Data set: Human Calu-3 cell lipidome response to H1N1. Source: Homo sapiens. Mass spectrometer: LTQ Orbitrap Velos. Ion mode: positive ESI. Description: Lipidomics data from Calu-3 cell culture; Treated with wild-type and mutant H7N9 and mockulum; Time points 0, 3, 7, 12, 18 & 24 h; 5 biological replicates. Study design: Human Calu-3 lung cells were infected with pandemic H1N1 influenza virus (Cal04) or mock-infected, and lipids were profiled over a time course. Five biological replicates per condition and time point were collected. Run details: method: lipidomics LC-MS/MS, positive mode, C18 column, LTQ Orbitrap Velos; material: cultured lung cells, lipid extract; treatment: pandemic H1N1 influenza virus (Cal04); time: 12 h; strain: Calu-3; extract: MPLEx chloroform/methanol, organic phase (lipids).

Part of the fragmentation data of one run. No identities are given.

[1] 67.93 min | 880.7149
# LARGE [above 30% of base peak]
184.0387	821.6996
# MEDIUM [10-30%]
820.7178	837.7620
# SMALL [below 10%]
283.2773	697.6542	739.7212	863.8353

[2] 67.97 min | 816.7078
# LARGE [above 30% of base peak]
184.0746	561.7490	693.6466	801.4153
# MEDIUM [10-30%]
495.4547	549.5323	565.2881	671.7186	676.5630	691.5400	705.4911
# SMALL [below 10%]
168.0911	203.1325	270.3048	381.4371	579.5265	589.9937	797.4592

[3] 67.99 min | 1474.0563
# LARGE [above 30% of base peak]
601.5354	873.4985	874.3730	875.5989	899.5592	1191.9753	1387.2980	1414.6294	1456.5356
# MEDIUM [10-30%]
575.6146	871.6138	876.7139	897.6130	1027.8018	1124.5520	1342.4785	1402.2618	1437.5951

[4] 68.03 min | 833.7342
# LARGE [above 30% of base peak]
184.0731
# MEDIUM [10-30%]
185.0766	186.0775
# SMALL [below 10%]
125.0002

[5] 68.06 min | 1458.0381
# LARGE [above 30% of base peak]
852.5416	853.5540	879.5996	880.4664	882.4861	1164.4603	1398.4298	1439.9791
# MEDIUM [10-30%]
578.9639	580.6408	606.9452	607.6069	768.5895	851.5701	869.8281	989.9550	1179.8523	1287.1080

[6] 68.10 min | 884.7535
# LARGE [above 30% of base peak]
184.0047	453.3959	537.6156	565.6229	743.8221	866.9495
# MEDIUM [10-30%]
409.3821	439.4078	455.3811	551.5736	603.6435	605.6125	629.5885	631.6561	657.4955	683.7655	694.7400	867.7825

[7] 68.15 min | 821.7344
# LARGE [above 30% of base peak]
804.7655	821.7426
# MEDIUM [10-30%]
521.4927	522.5247	523.5758	549.5823	603.6377	604.7054	697.6605	723.6322	762.6573
# SMALL [below 10%]
520.5345	524.5486	550.5907	575.5563	576.5660	675.6921	803.8114

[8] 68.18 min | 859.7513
# LARGE [above 30% of base peak]
184.0730
# MEDIUM [10-30%]
185.0766	186.0774

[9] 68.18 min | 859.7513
# LARGE [above 30% of base peak]
184.0695	185.0979	718.8297
# MEDIUM [10-30%]
186.1195	563.5242	603.6775
# SMALL [below 10%]
463.3864	576.5611	577.6935	591.3555	593.5739	708.8553	715.6034	762.8257	772.7687	774.9518	816.8479	843.0288

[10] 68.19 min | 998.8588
# LARGE [above 30% of base peak]
537.5696	555.4957
# MEDIUM [10-30%]
313.1993	427.3308	563.5671	581.6366	964.0031	980.7529
# SMALL [below 10%]
574.4346	605.6316	739.7745	798.4215	799.5693	938.9874	981.7084

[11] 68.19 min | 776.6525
# LARGE [above 30% of base peak]
183.9940	494.5159	604.6824	758.8199
# MEDIUM [10-30%]
493.5628	495.5283	496.4797	520.5409	521.6022	522.4591	547.5421	548.5737	576.6319	603.8429	632.5798
# SMALL [below 10%]
466.2336	519.4696	530.4066

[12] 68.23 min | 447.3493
# LARGE [above 30% of base peak]
141.0774	289.1486	307.2698	332.3516	349.1531	429.8485	433.9720	444.0909
# MEDIUM [10-30%]
176.8727	247.2274	293.2601	294.2623	355.4399	383.2701	389.0541	391.3763	415.1528

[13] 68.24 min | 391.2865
# LARGE [above 30% of base peak]
136.9682	147.1029	165.1493	251.3063	293.3496	373.3194	374.1110	375.0422	379.9686
# MEDIUM [10-30%]
149.0614	376.1734	379.2940

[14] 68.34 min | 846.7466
# LARGE [above 30% of base peak]
549.4554	564.5859	590.6541	787.7406	828.2242	829.7925
# MEDIUM [10-30%]
506.5244	574.5480	575.7000	595.2890	599.5142	600.6252	601.4907	706.0215	748.6842	786.6172	811.8734	816.6528

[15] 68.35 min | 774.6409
# LARGE [above 30% of base peak]
184.1483	655.6006	738.7308	756.9142
# MEDIUM [10-30%]
170.1796	185.0406	251.1900	536.7096	545.8953	576.5729	614.6377	619.2940	693.8123	714.7190	758.2617	769.3461
# SMALL [below 10%]
728.8177	744.5728

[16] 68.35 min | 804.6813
# LARGE [above 30% of base peak]
184.0845	548.4907	786.8073
# MEDIUM [10-30%]
519.5849	547.6349	573.5822	574.5012	575.5646	576.7186	622.3804
# SMALL [below 10%]
184.9523	267.1854	521.5067	546.6920	592.7494	594.4167	632.6560	680.5745

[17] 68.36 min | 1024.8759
# LARGE [above 30% of base peak]
563.6722	581.6249
# MEDIUM [10-30%]
313.2732	339.2992	427.3885	989.9949	1006.4772	1007.2006
# SMALL [below 10%]
577.7275	589.8797	607.3536	739.6648	765.8165	878.8401	961.8734	964.8400	965.7412	966.9146

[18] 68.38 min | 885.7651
# LARGE [above 30% of base peak]
184.0854	575.4649	605.5019	629.5826	631.7599	660.6023	868.6134
# MEDIUM [10-30%]
492.4546	566.6923	591.6456	607.4791	619.6674	632.7344	633.5941	635.7719	675.6166	701.7056	826.6569

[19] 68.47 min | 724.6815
# LARGE [above 30% of base peak]
364.3278	425.4167	706.7284	707.7036
# MEDIUM [10-30%]
361.2641	451.4931	479.5293	666.6497	681.5505	705.9268
# SMALL [below 10%]
407.2383	427.4726	439.4602	453.4875	535.4448	563.6746	664.6689	682.6271

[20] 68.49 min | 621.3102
# LARGE [above 30% of base peak]
133.1224	192.1362	274.9922	281.1786	295.1713	335.3189	337.2800	367.1700	399.2867	425.5174	433.2959	509.2538	565.4332	566.2729	571.6338	585.0797	603.4764	604.6953

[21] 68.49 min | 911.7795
# LARGE [above 30% of base peak]
184.0730	911.7813
# MEDIUM [10-30%]
185.0769
# SMALL [below 10%]
109.1010	549.4942	577.5166	633.5394

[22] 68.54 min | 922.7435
# LARGE [above 30% of base peak]
905.6808
# MEDIUM [10-30%]
576.5675	577.6672	599.6484	600.5610	601.5946	602.6729	603.6301	623.5034	625.5938	863.7349
# SMALL [below 10%]
622.6543	624.6210	626.5597	627.5187	739.7087	862.5410	887.8495

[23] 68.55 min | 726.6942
# LARGE [above 30% of base peak]
263.0010	340.3545	496.4991	503.0785	543.5179	641.7302	667.6558	668.4614	683.6119	696.6135	697.9617	703.3462	707.7548	708.7662
# MEDIUM [10-30%]
446.1860	510.4307	631.7673	653.8760

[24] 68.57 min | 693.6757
# LARGE [above 30% of base peak]
675.7883	693.6664
# MEDIUM [10-30%]
313.3399
# SMALL [below 10%]
184.0081	185.1225	203.2115	239.2777	427.7095	437.4120	451.4403	487.4749	505.6718	583.7806	636.9397	650.9714	657.5464	670.0610	676.5744

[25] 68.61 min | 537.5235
# LARGE [above 30% of base peak]
225.1539	239.2720	256.2784	281.2502	505.5951	519.6633
# MEDIUM [10-30%]
149.1094	153.1505	169.1157	252.2462	263.2664	279.2535	299.3653	369.2524	387.4068
# SMALL [below 10%]
375.4329

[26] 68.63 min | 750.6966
# LARGE [above 30% of base peak]
184.0729
# MEDIUM [10-30%]
185.0765	186.0768
# SMALL [below 10%]
387.2886

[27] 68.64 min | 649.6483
# LARGE [above 30% of base peak]
649.6558
# SMALL [below 10%]
141.1789	155.1701	221.1989	239.2100	281.2535	291.3351	293.2888	297.3261	347.3700	393.3748	414.1869	497.9933	566.6611	594.8334	608.6347	615.8818	631.7747

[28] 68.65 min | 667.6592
# LARGE [above 30% of base peak]
177.1788	203.1277	215.2364	217.2608	271.2334	311.3539	312.3584	421.4268	475.4898	515.5604	517.5814	543.6607	557.5969	571.5553	585.6970	611.6952	649.8029
# MEDIUM [10-30%]
519.6544

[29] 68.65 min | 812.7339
# LARGE [above 30% of base peak]
184.0730
# MEDIUM [10-30%]
207.9976
# SMALL [below 10%]
339.2868	605.5498

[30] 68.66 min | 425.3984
# LARGE [above 30% of base peak]
127.1169	155.1437	281.2414
# MEDIUM [10-30%]
85.1132	109.0460	113.0445	141.1409	145.1600	169.1429	183.2055	185.1013	263.3144	337.2992	393.3435
# SMALL [below 10%]
351.2195	369.3923	394.0574	407.4027

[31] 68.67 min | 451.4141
# LARGE [above 30% of base peak]
109.1418	123.1407	149.0838	289.2785	307.2622
# MEDIUM [10-30%]
95.1226	97.1196	135.1135	137.1293	151.1342	177.1783	191.1486	219.2205	233.2332	377.4584	419.1084
# SMALL [below 10%]
139.0680	193.1671

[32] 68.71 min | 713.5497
# LARGE [above 30% of base peak]
197.0419
# MEDIUM [10-30%]
503.5336	517.5873	529.5425	535.4180	617.5648	631.6119	681.5774	695.6768
# SMALL [below 10%]
237.1985	461.4930	515.5710	563.3755	577.6039	589.5900	603.6187	657.5251	685.5291

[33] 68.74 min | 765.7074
# LARGE [above 30% of base peak]
184.0729	667.4698
# MEDIUM [10-30%]
146.9813	327.1747
# SMALL [below 10%]
95.0857	106.8762	129.8497	145.9981	186.0777	240.8560	401.2153	465.3949	466.3846	494.1109	494.1488	537.9841	577.1849	619.5943

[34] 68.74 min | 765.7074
# LARGE [above 30% of base peak]
619.6857	620.7162	641.6917	642.6659	667.6464	707.3660
# MEDIUM [10-30%]
273.3077	289.3077	480.1247	645.5548	710.8535	748.0909
# SMALL [below 10%]
357.3148	441.4040	467.5320	708.3181	733.6320	737.3823

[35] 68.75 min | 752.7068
# LARGE [above 30% of base peak]
364.3248	392.2707	654.5911	734.6823	735.6508
# MEDIUM [10-30%]
361.2045	389.2930	693.8074	709.6050
# SMALL [below 10%]
390.2588	453.4859	583.2628	611.5574	630.1030	694.7279	696.2500	708.5693	717.6119

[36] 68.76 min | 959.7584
# LARGE [above 30% of base peak]
465.5163	548.5940	574.5288	575.5079	649.5377	673.7021	674.7941	677.6179	899.7140	916.8175	940.9712	941.6473	942.6494
# MEDIUM [10-30%]
678.4531	703.7566	777.3916	818.7023	929.9126

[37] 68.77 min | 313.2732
# LARGE [above 30% of base peak]
239.2231	257.2176
# MEDIUM [10-30%]
95.0843	109.1118	125.1051	151.1190	165.0703	257.9489
# SMALL [below 10%]
99.0593	111.1216	123.1219	185.1605	201.0897	219.2220	243.2460	255.2364	285.2597	295.3475

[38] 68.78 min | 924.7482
# LARGE [above 30% of base peak]
597.5363	907.8401
# MEDIUM [10-30%]
577.5788	578.6484	626.6218	627.7234	643.5626	645.5616	669.5303	671.5430	906.9001
# SMALL [below 10%]
467.4355	576.5455	579.6365	729.5432	737.7974	865.7081	889.7169

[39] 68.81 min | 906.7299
# LARGE [above 30% of base peak]
184.0787	283.2307	311.3562	623.4945	624.4388	625.5753	847.6509	889.0110	889.8500
# MEDIUM [10-30%]
566.5273	604.6851	626.6930	651.5357	652.5205	667.7545	846.8430	848.6609	849.8262

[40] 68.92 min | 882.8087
# LARGE [above 30% of base peak]
184.0110
# MEDIUM [10-30%]
185.0326	823.6880	826.9485
# SMALL [below 10%]
258.1960	535.6020	537.6359	563.7308	599.7702	601.5906	640.9187	684.7892	700.5360	839.7177	841.3492	864.7605	865.7893	880.8873

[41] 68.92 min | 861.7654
# LARGE [above 30% of base peak]
184.0730
# MEDIUM [10-30%]
185.0762	186.0773	605.5096	633.5394
# SMALL [below 10%]
95.0858	101.9853	135.1169	204.2345	208.9985	261.2198	342.1216	386.7494	415.3779	553.4716	576.5056	590.5153	854.4793

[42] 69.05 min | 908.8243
# LARGE [above 30% of base peak]
184.0730
# MEDIUM [10-30%]
185.0767	563.5020
# SMALL [below 10%]
95.0856	109.1011	121.1009	124.9998	135.1168	186.0771	283.2627	311.2942

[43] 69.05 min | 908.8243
# LARGE [above 30% of base peak]
283.3141	563.5599	891.8632
# MEDIUM [10-30%]
184.0449	311.2585	561.5410	609.5855	635.6262	701.7578	849.7593	850.9110	874.0194	891.0133
# SMALL [below 10%]
284.3079	626.5292	638.3256	865.8645	899.1473

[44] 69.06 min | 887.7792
# LARGE [above 30% of base peak]
184.0730
# SMALL [below 10%]
185.0768	186.0771	634.5489

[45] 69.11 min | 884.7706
# LARGE [above 30% of base peak]
884.7795
# SMALL [below 10%]
184.0570	295.1490	417.3984	464.5134	493.9993	589.6660	602.6201	647.8530	663.7803	729.6785	739.8478	849.2266	849.8406	866.3105	867.1198	867.8615	882.7869

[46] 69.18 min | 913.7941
# LARGE [above 30% of base peak]
631.5839	633.0320	633.6515	645.6121	657.6396	896.0635
# MEDIUM [10-30%]
425.4458	573.5149	577.2896	586.6753	601.7083	659.6926	671.6885	677.8822	680.6118	817.9645	854.9851	896.9664

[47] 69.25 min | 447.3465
# LARGE [above 30% of base peak]
307.2369	309.2937	377.2308	387.4020	415.4088	429.5237
# MEDIUM [10-30%]
265.1865	289.2622	373.3524	390.3241	409.2234	430.3040

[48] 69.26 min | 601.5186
# LARGE [above 30% of base peak]
601.5108
# MEDIUM [10-30%]
263.1675	265.1747	319.2575	527.4576	545.5498
# SMALL [below 10%]
144.9933	149.0961	163.0307	175.1095	191.0820	245.2169	247.1794	301.2465	321.1852	337.2705	339.2956	509.5557

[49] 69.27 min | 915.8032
# LARGE [above 30% of base peak]
915.8156
# MEDIUM [10-30%]
898.9354
# SMALL [below 10%]
535.5895	587.4560	611.3301	612.5736	619.6181	633.6918	635.7485	636.9816	637.6965	644.6573	658.6558	663.4069	687.6592	855.8801	856.9113	898.0281

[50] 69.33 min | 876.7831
# LARGE [above 30% of base peak]
595.5648	597.5322	621.5564	623.5779
# MEDIUM [10-30%]
575.5856	599.5591	817.6866	859.8558
# SMALL [below 10%]
571.4984	573.6158	576.5914	577.5944	578.6046	579.5822	601.6173	603.5889	604.5923	649.5724

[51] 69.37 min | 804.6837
# LARGE [above 30% of base peak]
184.0850	547.4406	548.4877	550.4918	575.6918	786.7489
# MEDIUM [10-30%]
452.4140	460.3492	491.4761	521.7270	524.6300	549.8112	578.9893	604.5519	659.6754
# SMALL [below 10%]
522.5454	566.4473	749.4141

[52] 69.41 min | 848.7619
# LARGE [above 30% of base peak]
184.0730
# MEDIUM [10-30%]
146.9817	791.5925
# SMALL [below 10%]
95.0855	96.0891	109.1014	550.4840	551.4908	552.5027	575.4942	576.5013	577.5009	578.5133	579.5169	645.6157

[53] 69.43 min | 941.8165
# LARGE [above 30% of base peak]
659.6658	660.6184	685.8113	923.3029	923.9481
# MEDIUM [10-30%]
429.0984	573.3258	575.8469	577.7217	611.7606	661.9614	663.3212	674.5065	777.6996	854.8922	881.9766	897.9930	924.7860

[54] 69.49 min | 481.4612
# LARGE [above 30% of base peak]
197.0659	225.1836	297.2363	355.3469
# MEDIUM [10-30%]
263.2498	266.2581	348.2398	463.4163

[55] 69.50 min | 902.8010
# LARGE [above 30% of base peak]
621.5586	623.5675	625.5834	885.8502
# MEDIUM [10-30%]
601.5543	602.5906	603.5984	604.6026	605.6185	645.5596	646.5864	843.7283	885.1973
# SMALL [below 10%]
573.6092	597.6654	599.5264	649.6452	867.9130

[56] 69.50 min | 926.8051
# LARGE [above 30% of base peak]
909.8787
# MEDIUM [10-30%]
579.5793	599.5547	626.6056	627.5929	629.7013	909.1085
# SMALL [below 10%]
578.5990	580.5793	600.5807	601.5740	602.6141	603.5851	625.5916	628.6050	645.5530	671.5724	891.8751

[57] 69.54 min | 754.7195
# LARGE [above 30% of base peak]
392.3793	613.6007	656.5582	695.6056	736.5483	737.7177
# MEDIUM [10-30%]
393.2932	454.6507	509.4870	537.6115	549.4257	565.6260	571.4634	694.4795	696.7373	710.9670	713.2506	724.3973

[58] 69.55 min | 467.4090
# LARGE [above 30% of base peak]
155.1304	239.2895
# MEDIUM [10-30%]
109.1262	137.1446	183.2000
# SMALL [below 10%]
111.1388	151.1189	165.1695	213.1320	313.2673	450.3704

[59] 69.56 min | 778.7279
# LARGE [above 30% of base peak]
184.0730
# MEDIUM [10-30%]
185.0768	186.0777
# SMALL [below 10%]
95.1157	116.8563	135.0674	210.7977	234.1299	286.9495	353.0704	736.7946

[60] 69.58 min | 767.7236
# LARGE [above 30% of base peak]
621.6431	697.8192	709.7277	749.7498
# MEDIUM [10-30%]
299.2664	362.2691	369.3873	485.3965	550.6041	575.2321	620.6804	626.4518	643.8260	669.6106	711.1975	725.7920	731.4615	750.3987

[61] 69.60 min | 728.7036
# LARGE [above 30% of base peak]
390.3144	710.7939
# MEDIUM [10-30%]
339.3109	390.9398	392.4108	473.4464	668.7410	669.5016	670.7855	672.5922	695.3342	710.0377	711.8951
# SMALL [below 10%]
441.3735	445.4646	531.7051	565.5026	613.8082

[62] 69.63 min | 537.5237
# LARGE [above 30% of base peak]
225.2176	281.2091	519.4661	520.1536
# MEDIUM [10-30%]
126.9949	155.1546	239.1256	282.0922	297.2595	299.3373
# SMALL [below 10%]
137.1407	141.0952	151.1878	165.1885	169.0176	313.1707	477.5117	504.0928

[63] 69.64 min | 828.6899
# LARGE [above 30% of base peak]
184.1230	576.5691	819.6448
# MEDIUM [10-30%]
267.1742	339.4009	361.3029	371.1943	516.7184	545.4535	560.5320	575.4862	601.0627	755.2422	772.8912	800.8242	812.1196
# SMALL [below 10%]
589.3774	716.7526

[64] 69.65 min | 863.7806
# LARGE [above 30% of base peak]
563.5211	564.5034	577.6189	578.6093	590.5227	591.6223	592.6077	846.8195	863.7877
# MEDIUM [10-30%]
525.5453	562.6034	565.5176	566.5237	576.5962	589.5582	603.6829	604.6437	605.5564

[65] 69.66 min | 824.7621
# LARGE [above 30% of base peak]
184.0729
# MEDIUM [10-30%]
524.4731	525.4783	550.4902	551.4937	579.5242
# SMALL [below 10%]
95.0856	109.1014	146.9814	523.4734	549.4875	578.5211	619.6016	641.5859	765.5764

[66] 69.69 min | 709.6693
# LARGE [above 30% of base peak]
709.6779
# MEDIUM [10-30%]
255.1432	480.4664	481.5213
# SMALL [below 10%]
243.2923	256.2340	313.1537	367.3998	423.4964	535.5560	563.7720	585.5219	664.5601	665.3817	681.5205	691.1584	691.8427	692.7557

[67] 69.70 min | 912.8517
# LARGE [above 30% of base peak]
631.6199	895.6353
# MEDIUM [10-30%]
567.7286	589.6588	603.6964	613.6802	615.5709	641.6965	657.5848	853.8727	894.4989	896.2485
# SMALL [below 10%]
327.1609	564.4264	655.6283	854.8584	877.6796	880.8585

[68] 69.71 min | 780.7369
# LARGE [above 30% of base peak]
656.6860	721.5862	737.5751	748.7970
# MEDIUM [10-30%]
344.1714	426.0922	583.5579	636.8578	685.9259	695.8105	732.3920	744.6647	750.9659	761.6461	763.2330	766.8273
# SMALL [below 10%]
232.2518	414.9128

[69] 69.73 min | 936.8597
# LARGE [above 30% of base peak]
751.5996	902.0642	918.9044	919.9490
# MEDIUM [10-30%]
591.5500	620.6368	626.5897	639.6651	655.7190	656.6201	658.6058	679.7305	684.5240	766.8481	793.6876	877.8982	880.0063	920.5979

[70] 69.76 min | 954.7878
# LARGE [above 30% of base peak]
574.5237	623.5609	625.5950	626.6470	649.6669	671.5975	672.5516	673.5372	675.6414
# MEDIUM [10-30%]
609.6487	627.5841	645.4837	647.7205	651.6671	669.6035	670.5757	697.6061	937.9490

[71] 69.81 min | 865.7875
# LARGE [above 30% of base peak]
583.5555	585.6361	597.6286	609.6463	847.9373
# MEDIUM [10-30%]
357.3081	535.6485	543.6251	552.7761	565.5477	584.6429	600.4954	601.6021	610.6926	612.8027	625.6700	791.8054	848.7853

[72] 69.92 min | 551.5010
# LARGE [above 30% of base peak]
239.1760
# MEDIUM [10-30%]
123.1034	137.1669	211.1605	221.2575	238.2386	265.3007	266.2203	267.3266
# SMALL [below 10%]
151.1633	212.2108	237.1808	240.1927	247.2296	286.2450	314.3187	322.2983	495.4888

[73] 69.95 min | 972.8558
# LARGE [above 30% of base peak]
314.3441	565.6613	575.5067	699.6753	720.7083	810.6190	913.4221	945.8270	954.0457	955.0945
# MEDIUM [10-30%]
339.3815	421.3808	549.2714	615.6039	635.7965	655.0364	926.9857	929.9879

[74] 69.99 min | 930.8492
# LARGE [above 30% of base peak]
100.1121	184.0728
# MEDIUM [10-30%]
648.5061
# SMALL [below 10%]
578.5177	625.5194	626.5202	647.4984
